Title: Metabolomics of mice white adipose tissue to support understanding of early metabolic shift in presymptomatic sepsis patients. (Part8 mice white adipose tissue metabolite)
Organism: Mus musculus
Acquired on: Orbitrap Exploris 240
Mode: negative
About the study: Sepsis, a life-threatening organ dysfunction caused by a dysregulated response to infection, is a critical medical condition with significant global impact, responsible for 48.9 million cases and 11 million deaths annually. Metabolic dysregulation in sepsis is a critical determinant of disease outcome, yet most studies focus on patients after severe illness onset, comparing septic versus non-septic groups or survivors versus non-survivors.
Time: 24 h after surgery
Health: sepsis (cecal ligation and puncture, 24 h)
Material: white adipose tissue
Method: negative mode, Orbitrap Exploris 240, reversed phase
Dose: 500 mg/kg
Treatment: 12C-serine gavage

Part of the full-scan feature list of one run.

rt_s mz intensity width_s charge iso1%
811 154.974 4.7e4 94 - -
811 325.907 3.7e4 23 - -
811 669.749 3.7e4 51 - -
811 617.767 3.2e4 13 - -
811 164.896 2.8e4 5 - -
811 138.899 2.7e4 9 - -
811 321.872 2.7e4 14 - -
811 561.865 2.6e4 6 - -
812 414.851 3.7e4 35 - -
812 343.893 3.3e4 6 - -
812 333.864 3.0e4 4 - -
812 208.977 2.9e4 7 - -
812 306.908 2.6e4 4 - -
813 417.849 3.7e4 8 - -
813 517.779 3.4e4 10 - -
813 507.876 3.4e4 5 - -
813 611.717 3.2e4 18 - -
813 219.951 1.1e5 8 - -
813 101.981 3.3e4 18 - -
813 466.796 3.0e4 21 - -
813 203.074 2.9e4 3 - -
813 186.934 2.8e4 16 - -
814 672.780 4.2e4 36 - -
814 538.801 3.1e4 13 - -
814 324.908 3.0e4 14 - -
814 591.762 2.6e4 11 - -
814 533.808 2.6e4 6 - -
815 398.887 3.3e4 15 - -
815 117.000 3.3e4 10 - -
815 582.881 3.2e4 9 - -
815 756.740 3.4e4 29 - -
815 679.704 3.3e4 5 - -
815 365.884 3.3e4 20 - -
815 178.904 3.2e4 28 - -
815 483.792 3.1e4 8 - -
816 121.904 6.1e4 5 - -
816 259.872 3.9e4 6 - -
816 132.923 3.8e4 66 - -
816 271.874 3.6e4 27 - -
816 328.890 3.4e4 23 - -
816 260.902 3.4e4 7 - -
816 294.954 3.2e4 5 - -
816 178.961 3.2e4 7 - -
816 86.947 2.7e4 4 - -
817 241.914 5.4e4 5 - -
817 127.942 4.8e4 20 - -
817 493.819 2.8e4 13 - -
817 451.808 4.5e4 91 - -
817 155.897 4.0e4 45 - -
817 162.934 3.9e4 26 - -
817 522.776 3.3e4 23 - -
817 394.817 3.1e4 14 - -
817 260.981 2.6e4 6 - -
818 219.951 1.0e5 11 - -
818 278.890 4.8e4 28 - -
818 793.690 4.8e4 5 - -
818 146.884 4.5e4 29 - -
818 790.694 3.6e4 7 - -
818 319.890 3.5e4 11 - -
818 209.929 2.7e4 14 - -
819 257.920 4.2e4 32 - -
819 624.707 3.4e4 36 - -
819 128.871 3.2e4 12 - -
819 617.768 2.7e4 6 - -
819 519.778 4.3e4 64 - -
819 318.798 3.9e4 9 - -
819 347.841 3.6e4 7 - -
819 418.846 3.4e4 35 - -
819 388.889 2.6e4 12 - -
820 667.704 3.1e4 7 - -
820 343.893 3.0e4 7 - -
821 209.919 3.9e4 13 - -
821 372.901 3.2e4 9 - -
821 227.887 2.6e4 7 - -
821 157.863 3.1e4 25 - -
821 740.768 2.8e4 5 - -
821 257.906 2.7e4 5 - -
822 598.854 3.6e4 29 - -
822 305.910 3.1e4 4 - -
822 187.097 2.8e4 11 - -
822 526.810 2.8e4 5 - -
822 290.890 2.6e4 14 - -
823 199.894 3.1e4 5 - -
823 237.959 3.0e4 7 - -
823 530.792 2.9e4 6 - -
823 679.705 2.9e4 5 - -
823 130.940 2.8e4 8 - -
823 133.904 3.7e4 84 - -
823 314.848 3.6e4 15 - -
823 344.864 3.4e4 18 - -
823 193.840 3.4e4 7 - -
823 592.764 3.3e4 8 - -
823 690.749 3.2e4 9 - -
823 367.877 3.1e4 8 - -
823 407.879 3.0e4 14 - -
823 333.865 2.8e4 7 - -
823 538.826 2.7e4 14 - -
824 172.894 4.0e4 7 - -
824 182.902 3.8e4 57 - -
824 172.830 3.5e4 5 - -
824 264.889 3.4e4 25 - -
824 214.880 3.3e4 9 - -
824 204.974 3.2e4 10 - -
824 450.842 3.1e4 7 - -
825 452.923 2.7e4 3 - -
825 305.870 4.3e4 61 - -
825 535.807 3.9e4 59 - -
825 766.694 3.5e4 15 - -
826 183.856 9.7e4 3 - -
826 178.961 4.3e4 17 - -
826 463.890 4.1e4 19 - -
826 256.867 3.6e4 24 - -
826 218.868 3.4e4 5 - -
826 259.872 3.3e4 3 - -
826 189.940 3.2e4 37 - -
826 287.939 3.2e4 5 - -
826 350.858 3.1e4 9 - -
826 328.891 2.9e4 11 - -
826 235.827 2.6e4 4 - -
827 83.931 4.1e4 8 - -
827 228.897 3.8e4 12 - -
827 130.984 3.6e4 3 - -
827 132.923 3.5e4 15 - -
827 538.801 3.4e4 18 - -
827 579.813 3.4e4 22 - -
827 117.000 2.8e4 7 - -
828 102.934 8.8e4 11 - -
828 191.932 5.8e4 51 - -
828 248.922 4.3e4 11 - -
828 455.787 3.0e4 5 - -
828 244.884 3.0e4 11 - -
829 219.951 1.2e5 6 - -
829 289.895 5.2e4 24 - -
829 231.871 4.6e4 211 - -
829 557.871 4.5e4 11 - -
829 191.946 4.1e4 5 - -
829 450.842 3.6e4 5 - -
829 174.961 2.6e4 3 - -
829 654.806 4.7e4 9 - -
830 527.808 3.2e4 3 - -
830 202.929 2.9e4 4 - -
830 557.813 2.8e4 7 - -
831 100.905 3.8e4 7 - -
831 324.846 3.5e4 26 - -
831 306.924 3.5e4 3 - -
831 330.899 3.4e4 13 - -
831 437.814 3.2e4 14 - -
831 186.888 2.9e4 14 - -
831 541.824 4.6e4 48 - -
831 630.764 3.2e4 7 - -
831 404.954 3.1e4 9 - -
832 462.878 6.6e4 11 - -
832 324.908 3.1e4 5 - -
832 147.935 3.1e4 19 - -
832 261.889 2.9e4 4 - -
832 611.717 2.9e4 5 - -
832 221.842 3.0e4 9 - -
832 418.846 2.9e4 12 - -
833 407.879 3.1e4 9 - -
833 367.877 3.1e4 8 - -
833 158.893 2.8e4 8 - -
833 722.793 2.6e4 6 - -
834 477.778 3.1e4 19 - -
834 598.854 2.9e4 3 - -
834 550.800 4.7e4 30 - -
834 100.953 2.9e4 5 - -
834 262.859 2.7e4 4 - -
835 216.870 4.0e4 16 - -
835 790.695 3.8e4 15 - -
836 83.931 3.5e4 7 - -
836 193.997 3.1e4 11 - -
836 237.959 2.9e4 5 - -
836 343.893 2.7e4 9 - -
836 285.853 3.5e4 27 - -
836 202.929 3.4e4 5 - -
836 230.905 3.0e4 7 - -
836 189.940 3.0e4 5 - -
836 321.872 2.8e4 12 - -
837 556.720 3.9e4 9 - -
837 181.907 3.8e4 11 - -
837 617.768 3.8e4 14 - -
837 667.705 3.5e4 5 - -
837 455.786 3.2e4 7 - -
837 220.945 2.9e4 11 - -
837 208.977 2.9e4 4 - -
838 306.924 3.9e4 4 - -
838 133.903 3.8e4 9 - -
838 342.825 3.5e4 6 - -
838 611.718 3.1e4 9 - -
838 219.951 1.2e5 11 - -
838 450.843 3.1e4 7 - -
839 102.934 8.9e4 13 - -
839 149.004 4.8e4 189 - -
839 147.939 3.3e4 36 - -
840 330.826 3.5e4 13 - -
840 483.792 3.0e4 7 - -
840 314.848 2.8e4 7 - -
841 159.887 4.1e4 22 - -
841 174.951 3.3e4 40 - -
841 657.717 3.1e4 7 - -
841 290.890 3.1e4 13 - -
841 466.795 2.8e4 9 - -
842 224.909 4.8e4 15 - -
842 522.776 4.2e4 5 - -
842 250.884 4.2e4 100 - -
842 517.779 4.0e4 38 - -
842 141.936 3.9e4 20 - -
842 130.984 3.3e4 16 - -
842 557.871 3.1e4 3 - -
842 219.951 1.1e5 3 - -
842 223.951 4.0e4 30 - -
842 367.877 3.9e4 5 - -
842 208.977 3.9e4 9 - -
842 147.942 3.5e4 20 - -
842 228.897 3.3e4 7 - -
842 306.908 3.2e4 13 - -
842 404.954 3.2e4 17 - -
842 100.953 2.8e4 12 - -
842 262.858 2.8e4 5 - -
842 221.842 2.8e4 7 - -
842 598.781 2.7e4 14 - -
843 274.960 4.2e4 47 - -
843 591.761 3.0e4 5 - -
844 131.944 3.4e4 38 - -
844 319.890 3.3e4 25 - -
844 178.904 3.3e4 14 - -
844 306.860 3.2e4 6 - -
844 119.033 3.1e4 7 - -
844 553.876 3.1e4 14 - -
844 418.846 3.1e4 3 - -
844 333.864 3.0e4 6 - -
844 488.808 2.9e4 11 - -
844 165.894 2.6e4 5 - -
844 477.778 4.0e4 9 - -
844 766.694 3.6e4 9 - -
844 320.834 3.2e4 23 - -
844 394.818 3.1e4 23 - -
845 219.951 1.2e5 13 - -
845 175.962 5.8e4 36 - -
845 403.850 4.4e4 25 - -
845 793.690 4.4e4 23 - -
845 468.816 4.3e4 20 - -
845 538.826 4.1e4 18 - -
845 189.940 4.0e4 5 - -
845 790.695 4.0e4 13 - -
845 158.939 3.9e4 35 - -
845 426.829 3.5e4 9 - -
845 117.000 3.2e4 12 - -
845 166.920 2.9e4 7 - -
846 165.844 5.0e4 47 - -
846 384.874 4.7e4 25 - -
846 330.899 3.3e4 6 - -
846 147.935 3.0e4 8 - -
846 173.876 2.8e4 13 - -
846 539.825 4.3e4 26 - -
846 199.887 4.0e4 26 - -
846 544.819 3.7e4 26 - -
846 256.868 3.6e4 18 - -
846 133.904 3.5e4 26 - -
846 154.974 3.3e4 22 - -
846 450.843 3.3e4 18 - -
847 102.934 8.6e4 6 - -
847 462.878 6.9e4 9 - -
847 372.901 3.9e4 18 - -
847 325.907 3.6e4 53 - -
847 191.946 2.9e4 14 - -
848 304.915 4.4e4 6 - -
848 266.896 3.9e4 13 - -
848 192.890 3.9e4 24 - -
848 327.906 3.3e4 14 - -
848 248.922 3.3e4 13 - -
848 168.836 3.1e4 20 - -
848 251.938 3.9e4 20 - -
848 251.914 3.9e4 20 - -
848 454.135 3.4e4 4 - -
849 191.843 2.8e4 11 - -
850 348.839 3.5e4 24 - -
850 209.918 2.8e4 7 - -
850 482.811 2.7e4 5 - -
850 318.798 4.7e4 65 - -
850 507.876 3.3e4 14 - -
850 472.812 2.7e4 9 - -
851 463.890 4.2e4 13 - -
851 778.712 3.2e4 4 - -
851 130.984 3.2e4 6 - -
851 187.098 2.7e4 9 - -
852 176.949 4.1e4 31 - -
852 305.910 2.6e4 11 - -
852 327.831 4.8e4 26 - -
852 302.874 4.3e4 142 - -
852 216.870 3.4e4 9 - -
852 606.788 3.2e4 4 - -
853 290.890 4.1e4 9 - -
853 308.864 2.6e4 6 - -
854 557.814 3.2e4 11 - -
854 426.103 2.9e4 9 - -
854 408.842 2.9e4 7 - -
854 553.876 2.9e4 4 - -
854 191.946 2.8e4 5 - -
854 181.908 2.7e4 6 - -
854 748.726 2.7e4 7 - -
854 182.902 3.2e4 19 - -
855 256.868 3.8e4 7 - -
855 343.893 3.6e4 10 - -
855 130.940 2.8e4 6 - -
855 624.708 2.7e4 7 - -
855 218.868 2.6e4 7 - -
856 200.859 9.7e4 3 - -
856 183.856 8.0e4 4 - -
856 83.931 4.6e4 19 - -
856 146.884 3.7e4 21 - -
856 165.894 3.7e4 9 - -
856 201.866 3.4e4 13 - -
856 292.883 3.3e4 4 - -
856 203.074 2.7e4 11 - -
856 285.853 3.5e4 10 - -
856 305.870 3.5e4 9 - -
856 174.951 3.3e4 14 - -
856 230.905 3.1e4 7 - -
857 654.806 4.9e4 55 - -
857 262.858 3.7e4 10 - -
857 320.833 3.4e4 9 - -
858 189.889 4.0e4 14 - -
858 158.893 3.0e4 5 - -
858 112.988 3.9e4 7 - -
858 172.830 2.9e4 5 - -
858 561.865 2.8e4 5 - -
858 766.695 2.8e4 3 - -
859 219.951 1.1e5 6 - -
859 582.881 4.0e4 28 - -
859 598.854 3.7e4 9 - -
859 179.903 3.3e4 6 - -
859 333.864 3.3e4 12 - -
859 264.889 3.0e4 5 - -
859 363.882 2.8e4 8 - -
859 147.939 4.2e4 14 - -
859 392.869 3.2e4 6 - -
859 224.909 3.1e4 8 - -
859 187.098 3.0e4 7 - -
859 324.846 2.8e4 6 - -
859 128.871 2.6e4 12 - -
860 102.934 6.8e4 8 - -
860 321.872 3.8e4 8 - -
860 690.750 3.6e4 11 - -
860 114.949 3.1e4 12 - -
861 126.874 4.5e4 176 - -
861 530.792 3.6e4 4 - -
861 398.887 3.6e4 29 - -
861 231.871 3.4e4 16 - -
861 367.877 3.3e4 9 - -
861 483.792 3.0e4 15 - -
861 433.871 2.7e4 7 - -
861 257.920 4.5e4 40 - -
861 166.994 4.3e4 77 - -
861 134.875 3.8e4 10 - -
861 244.884 3.2e4 6 - -
862 175.962 7.0e4 17 - -
862 256.920 3.8e4 20 - -
862 538.802 3.4e4 9 - -
862 778.711 2.8e4 4 - -
863 390.873 5.1e4 112 - -
863 451.187 3.7e4 11 - -
863 330.827 3.5e4 11 - -
863 199.894 3.0e4 8 - -
863 493.819 2.7e4 6 - -
863 445.239 6.1e4 14 - -
863 147.935 3.5e4 13 - -
863 536.212 3.1e4 7 - -
863 606.788 3.1e4 5 - -
863 324.908 3.0e4 9 - -
863 260.902 2.9e4 16 - -
863 117.000 2.6e4 6 - -
864 162.934 4.2e4 19 - -
864 553.877 3.7e4 5 - -
864 216.870 2.9e4 5 - -
864 403.850 2.6e4 6 - -
865 304.914 5.3e4 5 - -
865 308.864 4.9e4 24 - -
865 500.156 4.5e4 7 - -
865 419.240 4.4e4 10 - -
865 171.947 4.1e4 16 - -
865 442.152 3.7e4 10 - -
865 164.895 3.4e4 11 - -
865 437.814 3.4e4 8 - -
865 202.929 3.4e4 17 - -
865 276.896 3.4e4 17 - -
865 176.949 3.3e4 5 - -
865 214.926 3.1e4 3 - -
865 422.230 3.1e4 5 - -
865 488.808 2.8e4 15 - -
865 470.198 9.9e4 9 - -
865 501.155 5.2e4 11 - -
865 357.922 4.0e4 32 - -
865 463.890 3.6e4 20 - -
866 402.163 1.2e5 11 - -
866 383.189 1.2e5 9 - -
866 446.103 5.9e4 18 - -
866 452.181 4.8e4 11 - -
866 538.187 4.7e4 7 - -
866 158.939 4.5e4 21 - -
